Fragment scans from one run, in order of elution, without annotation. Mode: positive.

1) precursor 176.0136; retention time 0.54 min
M/Z	Abundance
78.9972	4
97.0077	25
106.9921	38
125.0026	100
148.0186	4
158.0031	24
176.0136	17

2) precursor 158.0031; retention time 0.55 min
M/Z	Abundance
78.9972	9
97.0076	43
106.9919	41
125.0025	100
148.0184	2

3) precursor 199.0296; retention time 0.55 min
M/Z	Abundance
78.9972	3
97.0077	17
106.9921	38
125.0026	100
148.0186	2
158.0031	50
175.9865	3
176.0136	32
188.9733	7
196.9615	2

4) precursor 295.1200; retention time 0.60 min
M/Z	Abundance
80.9481	5
81.0450	4
122.0714	100
142.0323	15
174.0586	58

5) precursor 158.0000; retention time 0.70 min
M/Z	Abundance
78.9972	8
84.9598	4
97.0077	43
106.9920	39
125.0026	100
148.0185	2

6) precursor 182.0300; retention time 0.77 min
M/Z	Abundance
80.9452	2
116.9662	16
130.9821	18
144.9976	16
156.9977	8
159.0134	100
176.9813	3

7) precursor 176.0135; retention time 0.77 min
M/Z	Abundance
78.9972	4
84.9599	2
97.0077	27
106.9920	37
125.0026	100
148.0186	4
158.0031	24
176.0136	17

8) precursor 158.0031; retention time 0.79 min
M/Z	Abundance
78.9972	7
84.9599	2
97.0077	42
106.9920	38
125.0026	100

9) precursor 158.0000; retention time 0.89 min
M/Z	Abundance
78.9972	8
97.0077	43
106.9920	40
125.0025	100

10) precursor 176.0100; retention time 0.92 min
M/Z	Abundance
78.9973	4
97.0077	26
106.9920	36
125.0026	100
148.0186	4
158.0031	24
176.0136	17

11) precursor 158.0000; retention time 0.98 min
M/Z	Abundance
78.9972	8
97.0077	43
106.9920	39
125.0026	100
148.0185	2

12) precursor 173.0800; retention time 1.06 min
M/Z	Abundance
90.9033	4
97.0078	3
99.0033	11
122.0194	63
131.9298	3
132.0037	19
146.9614	2
149.9406	11
150.0144	100
173.0788	44

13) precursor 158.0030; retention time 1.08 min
M/Z	Abundance
78.9972	8
97.0077	43
106.9920	39
125.0026	100
148.0185	2

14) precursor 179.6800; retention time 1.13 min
M/Z	Abundance
91.0541	6
92.0572	7
119.0491	9
120.0526	21
121.0643	2
134.0959	6
156.9743	7
162.0547	4
162.0916	23
174.9852	100

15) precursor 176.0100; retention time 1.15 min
M/Z	Abundance
78.9972	4
97.0077	26
106.9921	36
125.0026	100
148.0186	4
158.0031	23
176.0136	15

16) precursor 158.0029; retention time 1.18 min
M/Z	Abundance
78.9972	8
97.0077	44
106.9920	39
125.0026	100
148.0186	2

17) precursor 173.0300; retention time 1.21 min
M/Z	Abundance
90.9033	3
97.0078	2
99.0034	10
109.0652	2
114.0915	3
122.0194	60
131.9299	2
132.0037	19
149.9407	10
150.0144	100

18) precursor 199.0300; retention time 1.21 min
M/Z	Abundance
78.9973	3
97.0078	18
106.9921	39
125.0027	100
148.0186	3
158.0031	47
174.9852	2
175.9859	4
176.0136	30
181.0985	3

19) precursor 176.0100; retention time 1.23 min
M/Z	Abundance
78.9973	4
97.0078	26
106.9921	38
125.0027	100
148.0186	4
158.0031	24
176.0137	17

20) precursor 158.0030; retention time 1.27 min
M/Z	Abundance
78.9972	7
97.0077	42
106.9920	39
125.0026	100
148.0185	2

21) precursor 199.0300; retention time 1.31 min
M/Z	Abundance
78.9972	4
97.0077	19
106.9920	40
125.0026	100
148.0189	2
158.0031	46
174.9850	2
175.9851	4
176.0136	29
181.0974	2

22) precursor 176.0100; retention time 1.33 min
M/Z	Abundance
78.9973	4
97.0078	25
106.9921	37
125.0027	100
148.0187	4
158.0031	23
176.0136	17

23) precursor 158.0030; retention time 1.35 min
M/Z	Abundance
78.9973	7
97.0077	42
106.9920	38
125.0026	100
148.0186	2

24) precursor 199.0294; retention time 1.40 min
M/Z	Abundance
78.9972	4
97.0077	17
106.9921	41
125.0027	100
158.0031	46
174.9854	3
175.9851	5
176.0136	32
181.0985	2

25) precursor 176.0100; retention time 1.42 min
M/Z	Abundance
78.9973	4
97.0078	25
106.9921	37
125.0027	100
148.0186	4
158.0031	25
176.0137	17

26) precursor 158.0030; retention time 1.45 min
M/Z	Abundance
78.9972	7
97.0077	43
106.9920	39
125.0026	100
148.0186	2

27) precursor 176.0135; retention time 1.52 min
M/Z	Abundance
78.9973	4
97.0077	24
106.9921	38
125.0026	100
148.0186	4
158.0031	24
176.0136	16

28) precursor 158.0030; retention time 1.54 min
M/Z	Abundance
78.9972	7
97.0077	41
106.9920	38
125.0026	100
148.0185	2

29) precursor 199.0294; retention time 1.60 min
M/Z	Abundance
78.9971	3
97.0077	16
106.9920	41
125.0026	100
158.0030	47
174.9851	2
175.9859	4
176.0136	32

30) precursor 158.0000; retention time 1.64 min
M/Z	Abundance
78.9973	7
97.0077	41
106.9920	39
125.0026	100

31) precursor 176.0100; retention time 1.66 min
M/Z	Abundance
78.9973	4
97.0077	23
106.9920	36
125.0026	100
148.0186	4
158.0031	24
176.0136	17

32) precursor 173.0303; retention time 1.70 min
M/Z	Abundance
90.9033	4
97.0078	2
99.0033	10
100.0758	6
122.0193	59
131.9298	2
132.0037	19
149.9406	9
150.0144	100

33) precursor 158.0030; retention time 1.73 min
M/Z	Abundance
78.9972	7
97.0077	42
106.9920	38
125.0026	100
148.0185	2

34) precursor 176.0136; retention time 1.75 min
M/Z	Abundance
78.9972	4
97.0077	25
106.9920	38
125.0026	100
148.0185	4
158.0030	24
176.0135	17

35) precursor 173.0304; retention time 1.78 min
M/Z	Abundance
90.9033	3
97.0078	2
99.0034	10
99.0918	3
100.0758	10
122.0193	60
131.9299	2
132.0037	19
149.9407	9
150.0144	100

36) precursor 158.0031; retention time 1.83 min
M/Z	Abundance
78.9973	7
97.0077	43
106.9920	39
125.0026	100
148.0185	2

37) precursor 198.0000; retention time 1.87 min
M/Z	Abundance
126.9555	3
144.9665	2
151.0633	2
156.9749	6
166.0865	13
174.9852	100
179.9904	4
180.1011	2
198.0011	37

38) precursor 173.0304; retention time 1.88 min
M/Z	Abundance
90.9034	3
97.0077	3
99.0033	10
109.0650	2
122.0194	61
131.9298	2
132.0037	19
149.9407	9
150.0144	100

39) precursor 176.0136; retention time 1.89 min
M/Z	Abundance
78.9973	4
97.0077	25
106.9921	37
125.0026	100
130.0081	2
148.0186	4
158.0031	24
176.0137	17

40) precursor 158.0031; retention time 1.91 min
M/Z	Abundance
78.9973	7
97.0077	43
106.9920	38
125.0026	100
148.0185	2
158.0030	2

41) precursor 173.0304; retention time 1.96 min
M/Z	Abundance
90.9033	3
97.0076	3
99.0034	10
122.0193	57
132.0037	18
149.9406	8
150.0144	100

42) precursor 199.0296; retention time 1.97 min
M/Z	Abundance
78.9970	3
97.0077	18
106.9921	38
125.0027	100
148.0185	2
158.0031	49
174.9854	2
175.9859	3
176.0136	33

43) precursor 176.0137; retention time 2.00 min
M/Z	Abundance
78.9973	4
97.0078	24
106.9921	37
125.0027	100
130.0082	2
148.0186	4
158.0031	24
176.0136	16

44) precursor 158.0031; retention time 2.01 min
M/Z	Abundance
78.9973	7
97.0077	42
106.9920	38
125.0026	100
148.0186	2

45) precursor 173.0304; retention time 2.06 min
M/Z	Abundance
90.9034	3
97.0077	2
99.0033	10
122.0193	61
132.0037	19
149.9406	8
150.0144	100

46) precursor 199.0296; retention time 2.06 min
M/Z	Abundance
78.9972	3
97.0077	18
106.9921	37
125.0027	100
148.0190	2
158.0031	48
167.0904	2
175.9869	3
176.0136	34

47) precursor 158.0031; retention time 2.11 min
M/Z	Abundance
78.9973	7
97.0077	42
106.9920	39
125.0026	100
148.0186	2

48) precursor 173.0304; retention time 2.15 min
M/Z	Abundance
90.9033	3
97.0078	2
99.0033	11
122.0194	60
132.0037	19
149.9406	7
150.0144	100

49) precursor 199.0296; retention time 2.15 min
M/Z	Abundance
78.9973	2
97.0077	17
106.9920	36
125.0027	100
158.0031	47
175.9866	3
176.0136	32

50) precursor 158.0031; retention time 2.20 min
M/Z	Abundance
78.9972	6
97.0077	42
106.9920	38
125.0026	100
148.0186	2

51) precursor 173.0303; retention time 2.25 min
M/Z	Abundance
90.9033	2
97.0077	3
99.0033	11
122.0193	61
132.0037	19
149.9406	7
150.0144	100

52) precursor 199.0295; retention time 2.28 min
M/Z	Abundance
78.9973	3
97.0077	19
106.9921	42
125.0027	100
148.0187	3
158.0031	47
175.9845	2
176.0136	33

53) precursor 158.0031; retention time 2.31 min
M/Z	Abundance
78.9972	7
97.0077	43
106.9920	38
125.0026	100
148.0186	2

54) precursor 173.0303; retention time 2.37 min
M/Z	Abundance
90.9033	2
97.0078	3
99.0033	10
122.0194	60
132.0037	19
149.9406	6
150.0144	100

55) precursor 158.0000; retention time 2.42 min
M/Z	Abundance
78.9972	7
97.0077	43
106.9920	39
125.0026	100
148.0186	2

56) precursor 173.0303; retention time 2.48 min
M/Z	Abundance
97.0077	2
99.0034	10
122.0194	60
132.0037	17
149.9406	6
150.0144	100
173.0300	2

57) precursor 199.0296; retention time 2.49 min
M/Z	Abundance
78.9973	3
97.0078	18
106.9921	41
125.0027	100
148.0187	2
158.0031	47
163.0755	2
175.9865	2
176.0137	31

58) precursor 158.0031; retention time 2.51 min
M/Z	Abundance
78.9972	7
97.0077	42
106.9920	39
125.0026	100
148.0186	2

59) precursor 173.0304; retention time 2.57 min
M/Z	Abundance
90.9034	2
97.0077	3
99.0033	11
122.0194	60
132.0037	20
149.9407	5
150.0144	100
173.0299	2

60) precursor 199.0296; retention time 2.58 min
M/Z	Abundance
78.9973	3
97.0077	20
106.9921	39
125.0027	100
148.0187	2
158.0031	47
176.0136	29

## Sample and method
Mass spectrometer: Q-Exactive
This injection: material: culture dissolved organic matter; extract: filtered (DOM); run type: medium control
Dataset: Pseudonitzschia Metabolomes
